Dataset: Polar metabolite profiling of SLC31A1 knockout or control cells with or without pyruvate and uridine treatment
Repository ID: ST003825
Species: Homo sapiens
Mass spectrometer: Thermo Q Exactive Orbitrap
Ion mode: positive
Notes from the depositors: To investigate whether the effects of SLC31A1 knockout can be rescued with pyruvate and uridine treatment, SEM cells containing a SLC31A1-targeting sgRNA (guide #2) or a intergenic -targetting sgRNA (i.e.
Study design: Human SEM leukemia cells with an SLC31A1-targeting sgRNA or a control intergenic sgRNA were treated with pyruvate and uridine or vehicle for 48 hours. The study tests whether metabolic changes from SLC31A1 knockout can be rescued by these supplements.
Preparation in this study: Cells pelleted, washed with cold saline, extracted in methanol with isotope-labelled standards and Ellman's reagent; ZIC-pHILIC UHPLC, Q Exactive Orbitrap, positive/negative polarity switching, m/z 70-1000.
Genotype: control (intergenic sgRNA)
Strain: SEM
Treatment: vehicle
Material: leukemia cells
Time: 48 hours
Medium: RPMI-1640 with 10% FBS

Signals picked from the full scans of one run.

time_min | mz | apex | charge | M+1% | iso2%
8.03 | 84.044 | 5.4e5 | - | - | -
8.05 | 294.082 | 1.5e6 | 1 | 11 | -
8.05 | 164.055 | 4.2e5 | - | - | -
8.08 | 250.092 | 4.7e6 | 1 | 10 | 1
8.08 | 212.095 | 2.5e6 | 1 | 8 | -
8.08 | 235.092 | 6.7e5 | - | - | -
8.08 | 166.071 | 6.0e5 | - | - | -
8.10 | 173.056 | 5.2e5 | - | - | -
8.13 | 319.076 | 7.9e5 | 1 | 14 | -
8.13 | 220.082 | 7.4e5 | - | - | -
8.13 | 171.113 | 6.6e5 | 1 | 8 | -
8.15 | 236.014 | 4.0e5 | - | - | -
8.20 | 265.103 | 1.6e6 | 1 | 10 | -
8.20 | 231.097 | 8.4e5 | - | - | -
8.20 | 277.103 | 4.4e5 | 1 | 10 | -
8.23 | 141.999 | 5.3e5 | - | - | -
8.23 | 332.075 | 4.0e5 | - | - | -
8.25 | 291.068 | 6.2e5 | 1 | 8 | -
8.28 | 165.087 | 2.8e6 | 1 | 5 | -
8.28 | 219.098 | 2.6e6 | 1 | 8 | -
8.28 | 201.087 | 4.0e5 | - | - | -
8.38 | 233.077 | 2.0e6 | 1 | 9 | -
8.38 | 415.083 | 8.6e5 | 1 | 15 | -
8.40 | 139.123 | 6.5e5 | - | - | -
8.40 | 215.066 | 4.7e5 | - | - | -
8.43 | 120.066 | 1.2e7 | 1 | 5 | -
8.43 | 125.076 | 3.3e6 | - | - | -
8.43 | 192.087 | 1.5e6 | 1 | 8 | -
8.43 | 74.060 | 9.6e5 | - | - | -
8.48 | 165.088 | 1.1e7 | - | - | -
8.48 | 133.069 | 5.1e6 | 1 | 12 | -
8.48 | 104.107 | 8.4e5 | - | - | -
8.53 | 132.066 | 8.2e7 | 1 | 0 | 1
8.53 | 156.077 | 1.0e7 | 1 | 7 | 1
8.53 | 86.060 | 1.8e6 | 1 | 4 | -
8.53 | 355.067 | 5.5e5 | 1 | 17 | -
8.53 | 164.085 | 5.2e5 | - | - | -
8.55 | 118.079 | 1.3e6 | - | - | -
8.55 | 110.071 | 4.1e5 | - | - | -
8.58 | 441.162 | 1.7e7 | 1 | 20 | 3
